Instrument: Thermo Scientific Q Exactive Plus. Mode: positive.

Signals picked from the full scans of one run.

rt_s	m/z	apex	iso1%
677	584.663	6.5e5	96
677	645.901	5.5e5	103
677	525.962	5.4e5	-
677	616.628	5.1e5	-
677	578.700	4.7e5	-
677	559.184	4.0e5	-
678	542.988	1.7e6	84
678	578.868	1.0e6	-
678	586.205	9.7e5	-
678	518.297	8.6e5	75
678	579.035	8.2e5	-
678	537.313	7.4e5	60
678	577.335	6.9e5	-
678	531.637	6.6e5	82
678	529.334	5.7e5	-
678	566.522	5.0e5	-
678	627.634	4.3e5	-
679	348.274	2.3e6	19
679	616.365	2.2e6	89
679	557.664	1.7e6	-
679	295.227	1.1e6	-
679	555.309	7.5e5	51
679	357.279	7.3e5	-
679	538.139	7.2e5	-
679	610.690	6.3e5	118
679	605.014	6.2e5	87
679	593.375	5.8e5	172
679	546.647	5.6e5	-
679	638.641	4.6e5	-
679	599.673	4.5e5	54
679	668.165	4.4e5	-
679	573.860	4.3e5	-
680	631.040	2.2e6	94
680	195.138	1.2e6	-
680	353.230	1.0e6	-
680	608.218	1.0e6	-
680	532.973	9.6e5	73
680	600.881	8.8e5	-
680	608.384	8.3e5	-
680	601.048	7.7e5	-
680	358.259	6.9e5	-
680	213.148	6.6e5	-
680	403.102	6.2e5	-
680	619.690	6.0e5	104
680	592.343	5.4e5	-
680	614.014	5.3e5	92
680	456.316	5.2e5	-
680	588.535	5.0e5	-
680	538.339	4.6e5	-
680	373.273	1.4e6	30
680	547.648	8.1e5	101
680	615.556	7.5e5	72
680	555.750	7.4e5	-
680	625.365	7.0e5	82
681	645.716	1.8e6	99
681	640.040	7.2e5	104
681	564.555	6.2e5	-
681	634.364	5.6e5	95
681	622.893	4.8e5	-
681	617.886	4.7e5	-
682	660.391	1.9e6	99
682	418.262	1.2e6	-
682	562.324	8.8e5	90
682	573.361	7.3e5	40
682	649.041	5.7e5	84
682	637.736	5.0e5	-
682	643.700	4.7e5	63
683	368.264	7.5e5	-
683	654.716	6.2e5	122
683	599.335	6.1e5	-
683	582.367	6.0e5	-
683	663.716	5.3e5	96
683	582.165	4.4e5	-
683	658.040	4.2e5	100
684	675.067	1.7e6	97
684	576.999	1.1e6	77
684	580.656	6.7e5	-
684	669.391	4.6e5	142
684	689.742	1.7e6	97
684	591.675	9.6e5	102
684	684.402	6.2e5	-
684	608.580	5.5e5	-
684	649.398	4.7e5	-
684	621.847	4.0e5	-
685	455.352	3.3e6	32
685	469.110	2.6e6	23
685	990.526	1.3e6	-
685	704.417	1.2e6	111
685	606.349	9.7e5	93
685	237.076	8.4e5	-
685	665.387	7.0e5	-
685	617.387	6.1e5	48
685	488.796	4.8e5	-
685	385.091	4.0e5	-
685	693.066	4.0e5	93
686	719.093	9.8e5	99
686	621.025	9.4e5	97
686	679.726	6.7e5	106
686	499.802	6.5e5	-
686	643.361	5.7e5	56
